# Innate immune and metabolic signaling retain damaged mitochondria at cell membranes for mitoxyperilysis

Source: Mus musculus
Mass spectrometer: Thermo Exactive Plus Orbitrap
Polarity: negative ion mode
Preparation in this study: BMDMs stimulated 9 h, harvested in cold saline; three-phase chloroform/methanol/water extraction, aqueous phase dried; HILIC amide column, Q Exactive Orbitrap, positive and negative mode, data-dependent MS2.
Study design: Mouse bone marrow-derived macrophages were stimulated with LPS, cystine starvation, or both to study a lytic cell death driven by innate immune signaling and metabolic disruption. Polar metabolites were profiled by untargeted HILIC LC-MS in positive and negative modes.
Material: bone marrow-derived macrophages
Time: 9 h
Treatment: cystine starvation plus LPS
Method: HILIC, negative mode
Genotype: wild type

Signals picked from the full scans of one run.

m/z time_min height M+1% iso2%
502.1648 19.97 4.4e4 - -
354.0315 19.97 4.1e4 - -
381.0090 19.97 3.3e4 - -
599.7043 20.01 3.4e5 51 -
143.9912 20.01 3.2e5 - -
265.0745 20.01 2.9e5 9 -
519.1687 20.01 2.4e5 36 -
179.0381 20.01 1.8e5 - -
236.0650 20.01 1.7e5 - -
617.6941 20.01 1.4e5 - -
286.9910 20.01 1.1e5 - -
161.0456 20.01 1.0e5 - -
122.9853 20.01 1.0e5 - -
398.1303 20.01 9.9e4 - -
296.1226 20.01 9.9e4 - -
113.0245 20.01 9.8e4 - -
414.2104 20.01 9.7e4 - -
204.9882 20.01 8.7e4 - -
316.9786 20.01 8.0e4 - -
154.0511 20.01 6.3e4 - -
352.0060 20.01 5.9e4 - -
233.0275 20.01 3.9e4 - -
182.9549 20.01 3.3e4 - -
463.9986 20.01 2.9e4 - -
170.0434 20.01 2.9e4 - -
175.0433 20.01 2.7e4 - -
629.7163 20.05 2.6e5 39 -
199.9675 20.05 1.2e5 - -
437.1626 20.05 9.9e4 - -
160.9623 20.05 4.8e4 - -
136.9178 20.05 3.5e4 - -
355.1598 20.09 7.4e5 11 -
509.1213 20.09 1.1e5 - -
318.9743 20.09 4.7e4 - -
216.9284 20.09 3.8e4 - -
378.1258 20.09 3.6e4 - -
121.9440 20.09 3.4e4 - -
179.0561 20.09 3.2e4 - -
88.0402 20.09 3.2e4 - -
124.0074 20.09 2.9e4 - -
145.0979 20.09 2.9e4 - -
144.0665 20.09 2.8e4 - -
307.1145 20.09 2.6e4 - -
61.9878 20.14 4.3e5 - -
125.8992 20.14 3.9e5 - -
154.9283 20.14 1.8e5 - -
357.1891 20.14 1.7e5 - -
769.2626 20.14 1.4e5 76 -
196.9943 20.14 1.3e5 - -
104.0353 20.14 1.3e5 - -
118.0510 20.14 1.3e5 - -
331.1154 20.14 1.1e5 - -
650.7214 20.14 1.0e5 57 -
803.2792 20.14 7.8e4 74 -
130.0873 20.14 7.2e4 - -
701.2464 20.14 5.2e4 - -
212.0207 20.14 5.0e4 - -
198.9177 20.14 4.4e4 - -
96.9221 20.14 3.6e4 - -
225.0993 20.14 3.3e4 - -
171.0064 20.14 3.0e4 - -
182.0589 20.14 3.0e4 - -
241.0940 20.14 2.7e4 - -
131.0462 20.14 2.6e4 - -
92.9279 20.18 5.6e5 - -
197.9704 20.18 3.7e5 - -
94.9250 20.18 3.5e5 - -
458.6619 20.18 2.6e5 - -
119.9470 20.18 1.2e5 - -
288.1310 20.18 8.7e4 - -
328.1489 20.18 5.6e4 - -
332.0590 20.18 3.9e4 - -
215.0327 20.18 3.4e4 - -
135.0299 20.18 2.7e4 - -
559.7231 20.22 1.4e5 55 -
202.1197 20.22 1.2e5 - -
250.9812 20.22 8.6e4 - -
241.0302 20.22 4.1e4 - -
252.9783 20.22 3.8e4 - -
237.0913 20.26 2.5e5 10 -
458.2365 20.26 2.3e5 21 -
836.9569 20.26 2.0e5 120 -
208.9346 20.26 1.4e5 - -
323.0777 20.26 1.0e5 - -
280.0354 20.26 8.3e4 - -
486.2678 20.26 5.4e4 - -
479.6856 20.30 6.0e5 - -
432.2099 20.30 3.4e5 20 -
566.6943 20.30 3.1e5 45 -
509.6958 20.30 2.8e5 - -
487.6647 20.30 2.1e5 46 -
296.1225 20.30 1.2e5 - -
301.1626 20.30 1.1e5 - -
342.1394 20.30 4.9e4 - -
330.0603 20.30 3.0e4 - -
530.1719 20.34 7.0e5 22 -
557.1781 20.34 2.8e5 52 -
260.1249 20.34 2.7e5 10 -
203.1037 20.34 1.9e5 - -
607.7018 20.34 1.6e5 60 -
230.1257 20.34 1.5e5 - -
299.0059 20.34 1.3e5 - -
192.9585 20.34 1.1e5 - -
323.0284 20.34 8.1e4 - -
146.0458 20.34 7.7e4 - -
548.1719 20.34 6.1e4 - -
147.0299 20.34 4.3e4 - -
132.0302 20.34 3.0e4 - -
503.1612 20.38 1.5e5 - -
706.2433 20.38 1.4e5 30 -
217.9890 20.38 1.1e5 - -
687.1990 20.38 8.0e4 - -
191.0673 20.38 4.7e4 - -
253.9520 20.38 4.5e4 - -
298.1381 20.38 4.0e4 - -
246.0171 20.38 2.8e4 - -
531.6905 20.42 6.8e5 39 -
596.2309 20.42 1.9e5 - -
766.2659 20.42 1.4e5 - -
587.1830 20.42 1.1e5 - -
487.1727 20.42 1.0e5 - -
546.6959 20.42 8.6e4 - -
545.1709 20.42 8.5e4 - -
383.1194 20.42 6.7e4 - -
534.0763 20.42 4.9e4 - -
769.2407 20.42 4.6e4 - -
260.1612 20.42 4.3e4 - -
281.0305 20.42 3.9e4 - -
856.5022 20.47 1.9e5 91 -
169.0465 20.47 1.5e5 - -
173.0042 20.47 1.1e5 - -
854.9665 20.47 8.3e4 - -
842.2885 20.47 4.8e4 107 -
191.0826 20.47 4.6e4 - -
300.0673 20.47 3.2e4 - -
855.6351 20.47 3.2e4 - -
145.0619 20.47 3.0e4 - -
198.9832 20.47 2.8e4 - -
327.0671 20.47 2.6e4 - -
498.6807 20.51 8.5e5 45 -
890.9738 20.51 3.1e5 111 -
656.3275 20.51 1.8e5 102 -
237.9885 20.51 6.4e4 - -
864.9538 20.51 3.9e4 - -
852.3039 20.51 3.8e4 - -
307.0799 20.51 3.4e4 - -
816.3019 20.51 3.4e4 - -
560.2025 20.55 1.2e5 - -
371.1046 20.55 6.5e4 - -
815.9673 20.55 5.1e4 - -
483.2618 20.55 2.7e4 - -
552.7139 20.59 4.0e5 39 -
680.7335 20.59 3.9e5 52 -
698.7216 20.59 2.3e5 55 -
287.1470 20.59 2.2e5 - -
621.2031 20.59 1.9e5 61 -
505.6635 20.59 1.7e5 - -
600.1963 20.59 9.8e4 - -
671.2098 20.59 8.3e4 - -
729.7213 20.59 5.0e4 - -
323.0982 20.59 4.9e4 - -
174.0407 20.59 4.6e4 - -
175.0012 20.59 4.1e4 - -
270.1568 20.59 3.6e4 - -
835.2858 20.59 3.4e4 - -
239.0164 20.63 8.1e4 - -
710.7432 20.63 7.5e4 - -
326.1444 20.63 5.9e4 - -
422.2145 20.63 5.3e4 - -
575.7000 20.63 3.9e4 - -
220.0324 20.63 3.8e4 - -
473.6673 20.67 3.1e5 42 -
220.9709 20.67 1.7e5 - -
195.0509 20.67 1.3e5 - -
293.1755 20.67 9.5e4 - -
766.9349 20.67 5.8e4 93 -
422.1779 20.67 4.6e4 - -
706.5752 20.67 3.8e4 - -
273.1566 20.71 9.0e5 8 -
515.6243 20.71 4.0e5 37 -
306.0764 20.71 3.1e5 - -
782.2737 20.71 2.7e5 69 -
731.7486 20.71 2.5e5 63 -
498.6555 20.71 2.3e5 - -
567.7206 20.71 2.1e5 51 -
505.6530 20.71 1.3e5 - -
516.6214 20.71 1.3e5 - -
218.0353 20.71 1.1e5 - -
895.8380 20.71 1.1e5 81 -
308.0985 20.71 8.2e4 - -
571.7106 20.71 7.7e4 - -
854.6325 20.71 7.5e4 - -
855.3005 20.71 6.7e4 - -
532.2364 20.71 6.1e4 - -
132.9463 20.71 4.8e4 - -
233.0777 20.71 4.7e4 - -
597.7309 20.71 4.5e4 - -
579.2000 20.71 4.1e4 - -
896.6393 20.71 3.5e4 - -
100.0404 20.71 3.4e4 - -
